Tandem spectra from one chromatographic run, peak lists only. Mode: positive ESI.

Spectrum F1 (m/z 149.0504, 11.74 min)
# Mass	Abundance
105.006	7
105.033	100
120.021	7
135.107	8

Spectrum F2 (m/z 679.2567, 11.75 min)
# Mass	Abundance
115.964	7
149.059	8
307.108	8
328.790	9
337.108	51
337.717	9
338.103	30
365.137	100
366.106	8
366.134	16
367.141	11
368.957	11
476.818	7
514.721	6
518.486	12
522.887	10
560.859	7
566.364	6
571.200	7
592.856	7
628.349	9
666.275	11

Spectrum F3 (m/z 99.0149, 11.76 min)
# Mass	Abundance
80.974	6
81.961	6
87.005	100
87.061	11
88.003	12
88.952	7
96.010	34
97.012	8

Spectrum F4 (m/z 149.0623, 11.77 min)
# Mass	Abundance
77.038	2
88.110	2
97.992	3
105.033	23
116.977	2
122.015	4
132.012	3
135.103	16
149.060	100

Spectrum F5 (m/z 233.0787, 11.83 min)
# Mass	Abundance
105.035	12
144.992	4
151.075	3
153.994	4
160.991	4
163.005	4
168.916	3
171.134	6
172.004	4
179.008	3
193.925	4
208.952	4
210.952	4
215.024	8
218.070	4
222.060	6
222.937	6
223.008	5
233.077	100

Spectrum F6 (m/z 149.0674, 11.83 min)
# Mass	Abundance
105.033	100
120.081	18
122.025	12
135.104	49

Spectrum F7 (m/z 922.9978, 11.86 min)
# Mass	Abundance
175.986	7
232.923	9
245.937	9
246.922	9
247.932	12
250.911	18
319.942	9
320.915	8
321.940	7
337.941	7
342.919	9
433.940	10
451.946	8
454.921	10
543.963	8
545.959	11
565.962	26
677.979	42
678.966	8
789.995	68
791.001	9
923.010	100

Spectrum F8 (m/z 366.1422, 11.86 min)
# Mass	Abundance
263.305	14
267.871	17
280.845	13
295.879	25
314.879	15
331.846	14
336.855	14
337.212	16
354.885	11
355.839	13
361.739	10
361.771	10
364.256	10
366.143	100

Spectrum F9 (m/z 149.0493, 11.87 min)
# Mass	Abundance
105.033	100
131.176	14
134.097	10
135.102	19
138.005	12

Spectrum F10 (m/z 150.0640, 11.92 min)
# Mass	Abundance
95.048	28
105.034	75
106.036	12
109.099	15
121.099	13
126.998	12
132.006	20
135.104	61
139.981	10
140.957	18
150.061	100

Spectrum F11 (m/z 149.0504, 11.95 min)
# Mass	Abundance
77.036	10
90.949	5
95.085	8
105.034	100
121.972	5
126.969	6
131.047	9
135.105	8
146.996	8
147.024	6

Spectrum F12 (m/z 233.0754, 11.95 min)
# Mass	Abundance
84.962	5
105.037	4
106.036	5
126.048	4
135.967	5
155.974	4
179.002	10
180.916	4
191.938	5
201.902	6
211.940	5
212.215	3
215.128	4
216.036	5
218.071	5
228.905	7
233.079	100

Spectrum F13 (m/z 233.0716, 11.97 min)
# Mass	Abundance
105.034	100
149.062	30
209.060	49
210.954	29
211.939	63
221.061	36
223.832	32
226.004	27

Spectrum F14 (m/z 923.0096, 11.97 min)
# Mass	Abundance
229.918	4
247.931	10
248.909	7
250.914	4
319.933	5
320.914	4
321.929	15
337.111	4
341.932	10
431.951	5
433.947	10
453.952	9
454.929	5
543.959	5
545.942	4
565.961	12
657.961	4
677.977	42
678.982	5
789.987	40
790.986	5
923.012	100

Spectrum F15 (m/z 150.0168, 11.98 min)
# Mass	Abundance
80.993	19
105.034	100
106.033	16
113.964	18
125.062	17
131.980	16
132.001	22
133.006	10
135.109	10
150.014	71

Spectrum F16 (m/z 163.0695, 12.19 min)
# Mass	Abundance
105.034	100
117.972	25
126.943	16
135.967	20
143.960	23

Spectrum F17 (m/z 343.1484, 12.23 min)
# Mass	Abundance
77.038	5
105.033	52
149.057	4
163.076	100
164.078	15
200.992	6
242.877	7
245.856	5
261.022	5
279.910	5
282.884	5

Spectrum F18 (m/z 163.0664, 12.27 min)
# Mass	Abundance
79.047	17
84.965	35
90.949	19
91.053	14
105.034	100
117.976	30
127.041	14

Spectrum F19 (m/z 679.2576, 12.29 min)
# Mass	Abundance
127.034	7
129.049	6
156.139	6
215.028	10
324.828	4
337.106	88
338.110	17
349.013	6
365.058	4
365.135	100
366.141	56
367.126	6
450.736	6
469.001	5
518.415	6
547.385	6
562.450	5
593.464	8
595.945	6
612.929	7
655.160	5
675.745	5

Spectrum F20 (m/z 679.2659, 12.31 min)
# Mass	Abundance
90.974	5
337.063	6
337.102	56
338.098	8
339.111	5
352.775	5
359.191	4
365.074	11
365.135	100
365.177	6
366.139	19
522.398	5
548.934	4
550.983	5
590.198	5

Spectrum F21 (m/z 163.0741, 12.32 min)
# Mass	Abundance
79.055	8
99.046	11
102.975	14
105.034	35
106.039	9
111.083	8
117.981	5
118.968	6
131.968	9
152.002	6
163.075	100

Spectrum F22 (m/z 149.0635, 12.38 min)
# Mass	Abundance
86.995	11
105.033	100
120.082	7
135.104	23

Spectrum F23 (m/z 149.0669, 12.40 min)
# Mass	Abundance
105.031	100
113.059	11
121.967	8
135.087	7
135.105	25
136.108	10

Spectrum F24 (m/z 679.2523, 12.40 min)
# Mass	Abundance
163.076	7
337.102	60
338.114	12
365.138	100
366.140	23
457.220	5
591.932	4

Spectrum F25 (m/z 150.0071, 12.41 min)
# Mass	Abundance
76.067	32
88.015	31
105.034	100
106.035	22
135.104	45
146.974	21

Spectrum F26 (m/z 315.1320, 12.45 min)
# Mass	Abundance
105.033	12
149.060	100
150.064	11

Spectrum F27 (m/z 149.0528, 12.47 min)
# Mass	Abundance
84.960	12
95.046	26
104.949	13
104.997	12
105.034	100
106.036	28
116.968	15
135.106	56
141.101	26

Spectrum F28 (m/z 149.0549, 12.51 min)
# Mass	Abundance
88.952	6
89.029	4
105.033	100
108.981	4
121.967	4
130.008	4
132.002	5
135.107	8
143.966	5

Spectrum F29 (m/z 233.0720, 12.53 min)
# Mass	Abundance
105.032	100
127.999	31
130.077	29
133.969	26
145.012	23
160.994	37
185.068	40
193.928	33
210.897	22
215.016	31
218.070	31

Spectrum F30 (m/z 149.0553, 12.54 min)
# Mass	Abundance
77.040	3
88.952	2
105.035	28
106.034	2
130.007	6
132.005	3
135.113	2
147.033	2
149.059	100

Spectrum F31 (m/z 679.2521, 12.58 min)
# Mass	Abundance
193.001	4
335.167	4
337.104	65
338.100	7
365.135	100
366.138	19
402.778	4
512.470	4
524.555	6
524.634	5
561.377	4
598.439	5

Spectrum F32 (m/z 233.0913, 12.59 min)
# Mass	Abundance
134.996	47
148.012	65
169.949	40
211.202	58
215.032	100
218.088	98
218.926	47
221.069	60

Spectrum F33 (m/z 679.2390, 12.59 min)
# Mass	Abundance
105.036	13
163.086	8
306.796	4
337.101	36
338.111	7
339.222	5
342.153	6
365.139	100
366.084	7
366.141	28
367.146	11
367.937	5
384.069	5
406.965	5
475.022	4
505.906	6
557.235	5
573.814	5

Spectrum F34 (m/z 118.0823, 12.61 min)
# Mass	Abundance
99.085	7
106.016	7
118.086	100

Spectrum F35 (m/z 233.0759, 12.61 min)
# Mass	Abundance
93.118	3
105.033	8
119.955	4
131.001	3
136.946	4
147.030	4
150.952	3
179.003	3
192.981	3
197.012	9
209.065	14
210.933	4
215.017	2
218.069	4
228.960	2
233.079	100

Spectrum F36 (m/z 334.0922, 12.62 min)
# Mass	Abundance
105.036	8
149.059	100
150.063	13

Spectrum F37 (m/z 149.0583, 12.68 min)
# Mass	Abundance
105.035	20
130.015	2
135.099	2
149.059	100

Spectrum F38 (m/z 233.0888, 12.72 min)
# Mass	Abundance
105.026	41
105.054	66
150.910	51
154.993	56
179.001	71
197.016	66
204.933	73
211.068	100
215.026	78
227.963	54
229.950	41

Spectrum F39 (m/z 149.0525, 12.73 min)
# Mass	Abundance
84.959	14
105.033	100
106.037	11
121.965	21
124.055	17
129.033	11
132.005	28
135.106	16
137.991	17
140.979	11

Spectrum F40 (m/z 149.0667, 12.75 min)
# Mass	Abundance
77.035	8
92.941	12
102.969	9
105.033	100
106.037	5
135.106	5

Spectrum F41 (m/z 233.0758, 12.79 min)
# Mass	Abundance
105.035	10
112.987	3
160.993	3
169.123	4
175.034	3
178.931	4
180.911	3
186.006	3
192.970	2
193.012	4
197.017	3
208.936	4
209.064	5
211.942	2
215.026	4
218.068	4
233.077	100

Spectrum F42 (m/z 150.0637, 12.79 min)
# Mass	Abundance
77.039	19
105.033	100
106.038	10
116.035	12
122.022	24
132.005	19
134.073	6
134.094	8
135.104	10
150.061	44

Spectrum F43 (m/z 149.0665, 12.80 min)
# Mass	Abundance
95.050	12
105.033	100
106.032	7
124.970	11
135.109	9

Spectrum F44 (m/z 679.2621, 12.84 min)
# Mass	Abundance
160.993	7
337.104	48
338.104	6
365.135	100
366.142	18
558.953	5
571.425	4
582.594	5

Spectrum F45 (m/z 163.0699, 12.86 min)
# Mass	Abundance
81.069	12
105.011	8
105.033	100
113.963	7
119.001	8
141.986	8
143.994	13
145.058	15
151.065	23

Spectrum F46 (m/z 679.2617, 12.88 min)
# Mass	Abundance
106.035	4
245.095	5
309.675	5
337.106	92
338.106	16
355.077	6
365.136	100
366.070	5
366.140	38
370.324	6
411.180	4
437.758	6
500.289	5
511.775	5
540.760	5
618.947	5
626.476	4
646.502	4

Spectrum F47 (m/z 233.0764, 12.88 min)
# Mass	Abundance
105.035	14
127.113	8
155.055	4
158.971	4
179.000	6
186.980	6
191.949	8
197.016	10
209.062	8
209.869	7
211.005	8
215.018	20
218.074	6
233.077	100

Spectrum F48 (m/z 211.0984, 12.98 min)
# Mass	Abundance
84.958	6
95.050	6
105.033	23
118.917	5
125.063	7
149.061	100
150.061	10
161.084	7
167.015	5
168.946	4
181.032	10
186.963	6
199.044	7

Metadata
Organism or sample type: Homo sapiens
Instrument: maXis
Material: feces
Study: Danone fermentation study
Accession: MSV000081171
